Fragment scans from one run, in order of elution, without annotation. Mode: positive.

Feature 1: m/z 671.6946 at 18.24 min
# ABUNDANT, above 33% of base peak
263.138, 323.170
# LESS ABUNDANT, 8-33%
116.070, 120.081, 166.086, 211.145, 226.112, 229.151, 264.140, 324.178

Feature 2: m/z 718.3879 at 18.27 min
# ABUNDANT, above 33% of base peak
263.137, 343.161, 428.247
# LESS ABUNDANT, 8-33%
120.080, 132.102, 229.153, 245.078, 245.187, 344.166, 456.239

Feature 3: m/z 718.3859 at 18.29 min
# ABUNDANT, above 33% of base peak
263.139, 343.161
# LESS ABUNDANT, 8-33%
120.080, 132.100, 200.139, 245.182, 264.145, 279.139, 428.246, 456.253

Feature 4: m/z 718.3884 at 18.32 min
# ABUNDANT, above 33% of base peak
263.138
# LESS ABUNDANT, 8-33%
185.165, 264.141, 318.149, 402.218, 428.249, 429.257, 456.245, 457.251, 701.374

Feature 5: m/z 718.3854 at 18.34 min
# ABUNDANT, above 33% of base peak
263.138
# LESS ABUNDANT, 8-33%
120.065, 264.141, 456.246, 457.244, 585.308
# LOW ABUNDANCE, below 8%
233.139, 318.142, 392.211, 533.781

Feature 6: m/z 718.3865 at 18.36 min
# ABUNDANT, above 33% of base peak
263.138
# LESS ABUNDANT, 8-33%
264.140, 318.143, 456.239, 585.311
# LOW ABUNDANCE, below 8%
158.974, 320.660, 428.253, 457.233, 586.301

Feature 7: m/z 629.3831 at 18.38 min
# ABUNDANT, above 33% of base peak
173.092, 189.124, 290.170, 291.174
# LESS ABUNDANT, 8-33%
118.084, 145.097, 356.235, 526.312, 526.813, 562.331

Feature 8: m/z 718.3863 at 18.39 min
# ABUNDANT, above 33% of base peak
263.138, 264.140
# LESS ABUNDANT, 8-33%
212.134, 227.099, 318.145, 319.151, 392.173, 440.293, 506.336, 585.299

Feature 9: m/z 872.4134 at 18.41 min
# ABUNDANT, above 33% of base peak
415.253
# LESS ABUNDANT, 8-33%
229.156, 231.170, 232.173, 318.198, 416.255, 429.267, 502.292, 555.232, 770.348

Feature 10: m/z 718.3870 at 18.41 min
# ABUNDANT, above 33% of base peak
263.139, 264.141
# LESS ABUNDANT, 8-33%
212.102, 214.118, 217.134, 236.063, 290.144, 332.154, 404.260, 695.353

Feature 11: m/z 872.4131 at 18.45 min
# ABUNDANT, above 33% of base peak
415.255, 502.286
# LESS ABUNDANT, 8-33%
132.100, 231.170, 244.091, 266.151, 416.256, 503.288, 555.236, 769.332

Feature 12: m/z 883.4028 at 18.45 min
# ABUNDANT, above 33% of base peak
231.168, 415.254, 502.285, 769.340
# LESS ABUNDANT, 8-33%
132.103, 229.152, 416.259, 437.240, 503.289, 555.252

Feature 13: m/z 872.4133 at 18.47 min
# ABUNDANT, above 33% of base peak
231.170, 415.255, 416.258, 502.286
# LESS ABUNDANT, 8-33%
284.161, 503.290, 555.241, 670.263, 769.328, 770.342

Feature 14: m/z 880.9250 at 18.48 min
# ABUNDANT, above 33% of base peak
415.254, 416.254, 502.288
# LESS ABUNDANT, 8-33%
132.101, 231.168, 426.199, 503.283, 555.246, 632.347, 769.338

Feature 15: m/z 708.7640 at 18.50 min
# ABUNDANT, above 33% of base peak
120.065, 129.101, 186.125, 219.133, 404.251
# LESS ABUNDANT, 8-33%
229.117, 242.188, 274.119, 405.252, 455.285

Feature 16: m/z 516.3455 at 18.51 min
# ABUNDANT, above 33% of base peak
143.116, 171.112, 215.138, 233.149
# LESS ABUNDANT, 8-33%
127.086, 132.103, 187.143, 197.129, 284.197, 328.224

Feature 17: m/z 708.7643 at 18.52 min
# ABUNDANT, above 33% of base peak
120.066, 129.102, 219.134, 342.203, 404.249, 429.275
# LESS ABUNDANT, 8-33%
229.118, 274.122, 347.231, 405.246

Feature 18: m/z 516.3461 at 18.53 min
# ABUNDANT, above 33% of base peak
143.118, 171.113, 215.137, 233.148
# LESS ABUNDANT, 8-33%
120.083, 144.120, 187.146, 201.118, 328.219, 385.237

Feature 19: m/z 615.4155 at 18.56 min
# ABUNDANT, above 33% of base peak
129.102, 225.122, 243.135, 260.197
# LESS ABUNDANT, 8-33%
229.155, 242.186, 328.221, 356.214, 373.277, 615.418

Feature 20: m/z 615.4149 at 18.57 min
# ABUNDANT, above 33% of base peak
129.103, 225.123, 242.186, 243.134, 260.195
# LESS ABUNDANT, 8-33%
261.200, 328.220, 356.217, 373.280, 615.413

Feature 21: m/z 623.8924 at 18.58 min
# ABUNDANT, above 33% of base peak
187.144, 215.138
# LESS ABUNDANT, 8-33%
120.080, 136.078, 189.149, 201.119, 263.142, 333.191, 348.185, 456.249

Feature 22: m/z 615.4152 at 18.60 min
# ABUNDANT, above 33% of base peak
129.102, 225.124, 242.187, 243.133, 260.196, 356.216
# LESS ABUNDANT, 8-33%
245.134, 261.200, 373.278, 615.408

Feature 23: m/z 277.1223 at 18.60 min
# ABUNDANT, above 33% of base peak
120.081
# LESS ABUNDANT, 8-33%
103.054, 121.083, 131.047
# LOW ABUNDANCE, below 8%
107.049, 115.056, 122.089, 149.056, 186.091, 237.844

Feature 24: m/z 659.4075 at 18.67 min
# ABUNDANT, above 33% of base peak
201.123, 229.119, 314.207
# LESS ABUNDANT, 8-33%
173.130, 202.124, 227.177, 233.114, 342.200, 346.199, 459.283

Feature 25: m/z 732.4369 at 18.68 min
# ABUNDANT, above 33% of base peak
415.255
# LESS ABUNDANT, 8-33%
120.080, 171.113, 273.152, 280.165, 298.170, 318.186, 416.249, 417.259, 562.321

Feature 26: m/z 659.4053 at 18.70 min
# ABUNDANT, above 33% of base peak
201.124, 314.207
# LESS ABUNDANT, 8-33%
173.128, 202.128, 227.178, 229.118, 233.114, 315.207, 342.204, 346.202

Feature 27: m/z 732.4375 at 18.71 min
# ABUNDANT, above 33% of base peak
415.254, 416.252
# LESS ABUNDANT, 8-33%
120.085, 136.077, 185.087, 231.170, 270.176, 298.176, 318.179, 562.316

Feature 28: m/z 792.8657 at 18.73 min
# ABUNDANT, above 33% of base peak
229.154
# LESS ABUNDANT, 8-33%
166.087, 173.130, 204.090, 213.154, 230.158, 231.158, 255.099, 572.227, 574.330

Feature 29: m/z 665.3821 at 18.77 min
# ABUNDANT, above 33% of base peak
173.129, 201.122
# LESS ABUNDANT, 8-33%
136.075, 166.087, 202.124, 265.121, 267.135, 476.220, 486.196, 504.208

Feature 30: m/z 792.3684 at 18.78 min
# ABUNDANT, above 33% of base peak
229.155
# LESS ABUNDANT, 8-33%
173.094, 230.155, 255.067, 410.692, 423.154, 474.191, 565.237, 566.209, 789.299

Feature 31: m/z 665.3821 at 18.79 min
# ABUNDANT, above 33% of base peak
173.128, 201.123, 504.213
# LESS ABUNDANT, 8-33%
120.081, 174.133, 288.160, 403.164, 428.288, 429.287, 505.205

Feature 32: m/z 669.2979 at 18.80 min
# ABUNDANT, above 33% of base peak
136.075, 173.128, 237.123, 240.099, 265.119, 267.132, 403.158, 504.203
# LESS ABUNDANT, 8-33%
166.084, 375.162

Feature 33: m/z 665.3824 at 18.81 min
# ABUNDANT, above 33% of base peak
173.129, 174.132, 201.123, 504.210
# LESS ABUNDANT, 8-33%
136.073, 263.101, 267.134, 403.162, 428.285, 591.353

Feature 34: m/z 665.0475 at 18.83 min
# ABUNDANT, above 33% of base peak
173.129, 201.123
# LESS ABUNDANT, 8-33%
120.079, 136.076, 174.132, 202.127, 267.133, 288.155, 504.211, 591.350

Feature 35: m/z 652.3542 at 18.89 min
# ABUNDANT, above 33% of base peak
215.139
# LESS ABUNDANT, 8-33%
132.103, 201.124, 216.145, 229.117, 229.161, 244.128, 343.163, 428.209, 486.250

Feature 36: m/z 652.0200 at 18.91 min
# ABUNDANT, above 33% of base peak
215.140
# LESS ABUNDANT, 8-33%
120.078, 201.122, 216.145, 229.113, 229.157, 243.129, 343.159, 456.248
# LOW ABUNDANCE, below 8%
159.114

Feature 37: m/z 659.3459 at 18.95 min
# ABUNDANT, above 33% of base peak
215.137
# LESS ABUNDANT, 8-33%
120.079, 132.100, 136.076, 182.080, 201.122, 229.153, 343.161, 352.193, 657.437

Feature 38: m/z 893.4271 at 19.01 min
# ABUNDANT, above 33% of base peak
429.270
# LESS ABUNDANT, 8-33%
204.085, 245.187, 430.275, 516.305, 582.252, 796.354
# LOW ABUNDANCE, below 8%
280.162, 431.278, 496.263

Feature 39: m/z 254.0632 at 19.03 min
# ABUNDANT, above 33% of base peak
108.044
# LESS ABUNDANT, 8-33%
92.050, 93.056, 99.056, 109.048, 146.072, 147.084, 156.011, 160.088
# LOW ABUNDANCE, below 8%
132.067

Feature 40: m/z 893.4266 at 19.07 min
# ABUNDANT, above 33% of base peak
245.186, 429.271, 430.276, 516.302
# LESS ABUNDANT, 8-33%
185.089, 339.164, 385.216, 517.299, 582.248, 796.361

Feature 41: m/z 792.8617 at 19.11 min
# ABUNDANT, above 33% of base peak
229.155
# LESS ABUNDANT, 8-33%
215.139, 230.155, 245.081, 274.132, 402.227, 409.231, 455.174, 559.244
# LOW ABUNDANCE, below 8%
340.148

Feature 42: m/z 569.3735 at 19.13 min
# ABUNDANT, above 33% of base peak
215.139, 229.120, 229.154
# LESS ABUNDANT, 8-33%
160.099, 201.120, 216.144, 230.159, 233.168, 342.200, 440.323

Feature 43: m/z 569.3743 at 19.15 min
# ABUNDANT, above 33% of base peak
215.139, 229.154
# LESS ABUNDANT, 8-33%
201.120, 216.146, 229.116, 230.155, 233.165, 261.158, 328.223, 352.174

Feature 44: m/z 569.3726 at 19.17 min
# ABUNDANT, above 33% of base peak
215.139, 229.155
# LESS ABUNDANT, 8-33%
201.123, 229.116, 230.157, 233.163, 242.151, 261.156, 342.200, 456.317

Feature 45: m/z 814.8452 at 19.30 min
# ABUNDANT, above 33% of base peak
229.153
# LESS ABUNDANT, 8-33%
140.044, 188.079, 230.156, 231.160, 244.085, 276.124, 475.261, 541.304, 570.273

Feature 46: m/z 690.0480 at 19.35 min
# ABUNDANT, above 33% of base peak
215.139
# LESS ABUNDANT, 8-33%
102.055, 118.088, 132.103, 199.179, 214.124, 216.138, 227.182, 251.155, 344.180

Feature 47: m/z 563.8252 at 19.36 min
# ABUNDANT, above 33% of base peak
173.127, 201.123, 302.173, 312.154, 351.699, 379.233, 397.245, 407.227
# LESS ABUNDANT, 8-33%
118.086, 352.162

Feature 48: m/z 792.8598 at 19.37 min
# ABUNDANT, above 33% of base peak
229.153
# LESS ABUNDANT, 8-33%
230.158, 559.226, 643.251, 644.265
# LOW ABUNDANCE, below 8%
455.172, 472.193, 572.200, 572.290, 774.347

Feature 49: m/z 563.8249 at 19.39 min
# ABUNDANT, above 33% of base peak
201.125, 302.171, 312.156, 351.699, 379.234, 397.244, 407.229
# LESS ABUNDANT, 8-33%
159.091, 173.127, 352.202

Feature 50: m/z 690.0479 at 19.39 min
# ABUNDANT, above 33% of base peak
215.138
# LESS ABUNDANT, 8-33%
118.087, 171.114, 216.142, 227.172, 318.183
# LOW ABUNDANCE, below 8%
199.181, 202.082, 344.180, 585.331

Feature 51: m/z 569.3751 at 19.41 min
# ABUNDANT, above 33% of base peak
229.155
# LESS ABUNDANT, 8-33%
201.123, 229.118, 230.157, 242.148, 328.222, 342.201
# LOW ABUNDANCE, below 8%
129.102, 440.323, 470.260

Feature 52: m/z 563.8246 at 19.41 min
# ABUNDANT, above 33% of base peak
118.086, 173.128, 201.121, 225.123, 302.166, 312.154, 352.200, 379.236, 397.246, 407.228

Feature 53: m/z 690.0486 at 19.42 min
# ABUNDANT, above 33% of base peak
215.138
# LESS ABUNDANT, 8-33%
216.141, 227.177, 325.191, 400.230, 529.236
# LOW ABUNDANCE, below 8%
217.144, 294.177, 372.144, 569.336

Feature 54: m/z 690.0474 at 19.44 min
# ABUNDANT, above 33% of base peak
215.139
# LESS ABUNDANT, 8-33%
156.082, 169.134, 216.144, 227.178, 229.152, 301.147, 342.202
# LOW ABUNDANCE, below 8%
107.971, 263.147

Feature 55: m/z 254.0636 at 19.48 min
# ABUNDANT, above 33% of base peak
108.043
# LESS ABUNDANT, 8-33%
92.050, 93.055, 99.054, 107.060, 109.046, 146.072, 147.077, 156.011, 160.087

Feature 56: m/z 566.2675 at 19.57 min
# ABUNDANT, above 33% of base peak
159.091
# LESS ABUNDANT, 8-33%
120.081, 129.105, 130.064, 144.081, 160.093, 187.110, 201.126, 335.139, 440.318

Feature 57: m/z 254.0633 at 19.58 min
# ABUNDANT, above 33% of base peak
108.044
# LESS ABUNDANT, 8-33%
92.049, 93.059, 147.079, 156.011, 160.089
# LOW ABUNDANCE, below 8%
99.055, 107.061, 109.045, 148.085

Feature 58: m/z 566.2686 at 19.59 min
# ABUNDANT, above 33% of base peak
120.079, 159.093, 335.137
# LESS ABUNDANT, 8-33%
127.091, 130.065, 132.101, 187.088, 187.108, 201.126, 229.155

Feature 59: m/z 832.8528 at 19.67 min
# ABUNDANT, above 33% of base peak
229.155
# LESS ABUNDANT, 8-33%
203.136, 204.089, 230.159, 231.158, 242.150
# LOW ABUNDANCE, below 8%
72.931, 120.078, 219.133, 737.360

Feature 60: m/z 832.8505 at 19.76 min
# ABUNDANT, above 33% of base peak
229.154
# LESS ABUNDANT, 8-33%
118.087, 229.121, 230.159, 583.235
# LOW ABUNDANCE, below 8%
136.075, 213.157, 261.082, 443.269, 475.240

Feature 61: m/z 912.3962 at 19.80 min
# ABUNDANT, above 33% of base peak
231.171, 415.255, 416.258, 502.288
# LESS ABUNDANT, 8-33%
371.189, 417.263, 441.302, 503.292, 555.234, 769.346

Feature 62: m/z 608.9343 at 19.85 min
# ABUNDANT, above 33% of base peak
132.103
# LESS ABUNDANT, 8-33%
120.083, 167.082, 185.089, 200.145, 228.136, 231.166, 266.148, 277.120, 555.246

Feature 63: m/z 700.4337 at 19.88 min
# ABUNDANT, above 33% of base peak
201.121, 229.117, 242.150, 342.203, 359.230, 470.261
# LESS ABUNDANT, 8-33%
118.084, 341.216, 471.259, 583.347

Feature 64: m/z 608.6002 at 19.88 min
# ABUNDANT, above 33% of base peak
132.101
# LESS ABUNDANT, 8-33%
102.054, 136.072, 167.083, 185.090, 254.114, 272.127, 294.146, 381.179, 426.193

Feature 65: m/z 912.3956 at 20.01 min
# ABUNDANT, above 33% of base peak
415.254, 416.258, 502.288
# LESS ABUNDANT, 8-33%
187.107, 231.173, 284.158, 353.170, 503.298, 555.229, 769.331

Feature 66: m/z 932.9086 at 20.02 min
# ABUNDANT, above 33% of base peak
429.270, 430.273
# LESS ABUNDANT, 8-33%
231.163, 280.168, 367.188, 431.274, 441.302, 516.303, 517.305, 517.322

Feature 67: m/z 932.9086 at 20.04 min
# ABUNDANT, above 33% of base peak
429.269, 430.276, 516.301
# LESS ABUNDANT, 8-33%
245.187, 339.161, 441.306, 453.228, 517.299, 582.254, 646.342

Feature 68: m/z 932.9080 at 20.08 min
# ABUNDANT, above 33% of base peak
429.271, 430.276, 516.302
# LESS ABUNDANT, 8-33%
245.186, 332.211, 385.213, 431.277, 517.306, 645.347, 932.907

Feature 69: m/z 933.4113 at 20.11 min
# ABUNDANT, above 33% of base peak
429.269
# LESS ABUNDANT, 8-33%
245.183, 430.272, 431.278, 516.304, 517.301, 582.246, 796.341
# LOW ABUNDANCE, below 8%
339.170, 441.310

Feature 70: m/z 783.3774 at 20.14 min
# ABUNDANT, above 33% of base peak
183.148, 211.144, 369.141, 415.234, 416.236, 466.194
# LESS ABUNDANT, 8-33%
370.141, 467.194, 552.284, 579.279

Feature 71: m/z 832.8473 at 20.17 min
# ABUNDANT, above 33% of base peak
229.155
# LESS ABUNDANT, 8-33%
230.158
# LOW ABUNDANCE, below 8%
132.097, 183.152, 245.182, 430.156, 437.195, 461.164, 520.245, 700.403

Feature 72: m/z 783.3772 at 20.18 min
# ABUNDANT, above 33% of base peak
183.150, 211.144, 369.139, 415.231, 416.238
# LESS ABUNDANT, 8-33%
205.092, 438.196, 466.190, 467.199, 551.279

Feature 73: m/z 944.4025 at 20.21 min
# ABUNDANT, above 33% of base peak
429.270, 430.271, 516.304
# LESS ABUNDANT, 8-33%
245.186, 311.173, 453.213, 517.308, 583.256, 796.404, 797.339

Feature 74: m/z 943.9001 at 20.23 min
# ABUNDANT, above 33% of base peak
429.270, 516.300
# LESS ABUNDANT, 8-33%
245.187, 385.210, 430.271, 431.277, 441.298, 517.305, 517.374, 582.254

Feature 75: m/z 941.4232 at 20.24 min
# ABUNDANT, above 33% of base peak
429.271, 430.273, 441.306, 516.303
# LESS ABUNDANT, 8-33%
245.184, 442.313, 451.253, 517.316, 538.297, 796.369

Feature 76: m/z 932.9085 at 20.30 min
# ABUNDANT, above 33% of base peak
429.272, 430.273
# LESS ABUNDANT, 8-33%
245.185, 516.305, 517.305, 582.252, 583.252, 796.332
# LOW ABUNDANCE, below 8%
454.205, 645.343

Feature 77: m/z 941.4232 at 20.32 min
# ABUNDANT, above 33% of base peak
245.187, 429.272, 516.300
# LESS ABUNDANT, 8-33%
231.171, 298.177, 430.277, 441.312, 517.312, 697.280, 796.357

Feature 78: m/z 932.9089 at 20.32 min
# ABUNDANT, above 33% of base peak
429.271, 516.303
# LESS ABUNDANT, 8-33%
245.185, 430.270, 796.356
# LOW ABUNDANCE, below 8%
298.178, 431.275, 517.301, 582.249, 645.353

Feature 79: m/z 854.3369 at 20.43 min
# ABUNDANT, above 33% of base peak
229.155
# LESS ABUNDANT, 8-33%
230.159, 231.164
# LOW ABUNDANCE, below 8%
229.099, 390.185, 416.247, 479.214, 527.782, 810.810, 854.332

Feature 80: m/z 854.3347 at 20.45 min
# ABUNDANT, above 33% of base peak
229.155, 230.157
# LESS ABUNDANT, 8-33%
231.163, 328.227, 583.233
# LOW ABUNDANCE, below 8%
133.065, 229.093, 281.179, 329.233, 401.212

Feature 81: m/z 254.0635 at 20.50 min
# ABUNDANT, above 33% of base peak
108.044
# LESS ABUNDANT, 8-33%
92.050, 93.057, 94.064, 99.054, 109.050, 146.068, 147.080, 156.012, 160.087

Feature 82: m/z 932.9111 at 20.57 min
# ABUNDANT, above 33% of base peak
429.272, 430.275, 516.299
# LESS ABUNDANT, 8-33%
230.156, 245.184, 339.168, 385.205, 441.306, 453.203, 517.296

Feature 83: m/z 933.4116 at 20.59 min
# ABUNDANT, above 33% of base peak
429.270, 430.274
# LESS ABUNDANT, 8-33%
245.186, 280.165, 516.303, 517.310, 582.252, 583.241, 645.343, 796.377

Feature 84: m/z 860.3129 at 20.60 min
# ABUNDANT, above 33% of base peak
229.155
# LESS ABUNDANT, 8-33%
177.087, 230.157, 274.093, 328.220, 370.183, 426.203
# LOW ABUNDANCE, below 8%
276.058, 298.012, 429.256

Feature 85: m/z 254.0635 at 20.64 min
# ABUNDANT, above 33% of base peak
108.044
# LESS ABUNDANT, 8-33%
92.048, 99.055, 107.061, 109.048, 146.071, 147.075, 156.011, 160.085
# LOW ABUNDANCE, below 8%
93.057

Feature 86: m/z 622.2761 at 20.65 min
# ABUNDANT, above 33% of base peak
132.102
# LESS ABUNDANT, 8-33%
167.083, 185.092, 244.094, 245.186, 280.167, 311.169, 339.165, 429.268, 453.209

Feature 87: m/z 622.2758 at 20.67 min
# ABUNDANT, above 33% of base peak
132.101
# LESS ABUNDANT, 8-33%
134.101, 167.081, 185.090, 245.185, 254.111, 311.173, 339.164, 429.271
# LOW ABUNDANCE, below 8%
157.099

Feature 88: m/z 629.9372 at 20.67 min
# ABUNDANT, above 33% of base peak
132.102
# LESS ABUNDANT, 8-33%
139.088, 181.057, 185.091, 228.131, 245.186, 254.112, 298.178, 311.171, 429.264

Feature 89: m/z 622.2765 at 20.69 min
# ABUNDANT, above 33% of base peak
132.102
# LESS ABUNDANT, 8-33%
133.105, 167.080, 185.090, 245.187, 246.187, 254.114, 272.121, 311.169, 453.211

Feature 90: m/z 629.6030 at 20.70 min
# ABUNDANT, above 33% of base peak
132.102, 157.098, 245.185, 272.127, 339.164
# LESS ABUNDANT, 8-33%
133.104, 167.081, 185.091, 311.167, 516.300

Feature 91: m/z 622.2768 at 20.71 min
# ABUNDANT, above 33% of base peak
132.102, 245.185
# LESS ABUNDANT, 8-33%
157.095, 167.082, 185.090, 226.082, 254.112, 311.168, 339.169, 429.274

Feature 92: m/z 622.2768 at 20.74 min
# ABUNDANT, above 33% of base peak
132.101, 245.186
# LESS ABUNDANT, 8-33%
157.098, 167.081, 185.092, 246.186, 254.114, 280.157, 339.164, 429.267

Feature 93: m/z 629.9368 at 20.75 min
# ABUNDANT, above 33% of base peak
132.102
# LESS ABUNDANT, 8-33%
167.083, 185.095, 226.081, 245.184, 254.115, 280.166, 339.167, 429.277, 453.199

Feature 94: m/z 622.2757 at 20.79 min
# ABUNDANT, above 33% of base peak
132.102
# LESS ABUNDANT, 8-33%
136.076, 157.094, 167.082, 185.092, 245.186, 272.124, 280.164, 311.171, 339.166

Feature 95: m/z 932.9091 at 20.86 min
# ABUNDANT, above 33% of base peak
429.270, 516.302
# LESS ABUNDANT, 8-33%
185.097, 245.186, 339.163, 430.270, 431.278, 441.304, 517.304, 582.263

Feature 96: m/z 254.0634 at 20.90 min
# ABUNDANT, above 33% of base peak
108.044
# LESS ABUNDANT, 8-33%
92.050, 93.056, 99.056, 109.046, 146.070, 147.080, 156.010, 160.086
# LOW ABUNDANCE, below 8%
107.061

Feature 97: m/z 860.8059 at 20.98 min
# ABUNDANT, above 33% of base peak
229.154
# LESS ABUNDANT, 8-33%
230.157, 231.164
# LOW ABUNDANCE, below 8%
147.077, 188.854, 245.070, 328.217, 329.222, 427.262, 695.836

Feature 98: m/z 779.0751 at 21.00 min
# ABUNDANT, above 33% of base peak
205.117
# LESS ABUNDANT, 8-33%
118.086, 130.048, 159.120, 185.132, 206.122, 216.099, 228.128, 334.183, 685.948

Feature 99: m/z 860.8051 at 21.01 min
# ABUNDANT, above 33% of base peak
229.154
# LESS ABUNDANT, 8-33%
230.158, 232.160
# LOW ABUNDANCE, below 8%
132.106, 227.096, 298.023, 331.220, 584.192, 786.247, 811.290

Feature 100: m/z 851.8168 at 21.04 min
# ABUNDANT, above 33% of base peak
229.154
# LESS ABUNDANT, 8-33%
201.081, 230.154, 279.182, 534.007, 601.283
# LOW ABUNDANCE, below 8%
103.052, 253.128, 318.152, 448.845

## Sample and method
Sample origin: Homo sapiens
Acquired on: maXis
Clinical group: cystic fibrosis
Method: maXis instrument, HPLC
Material: sputum
Dataset: CF sputum HPLC CF v non-CF maxis
Keywords: Cystic Fibrosis
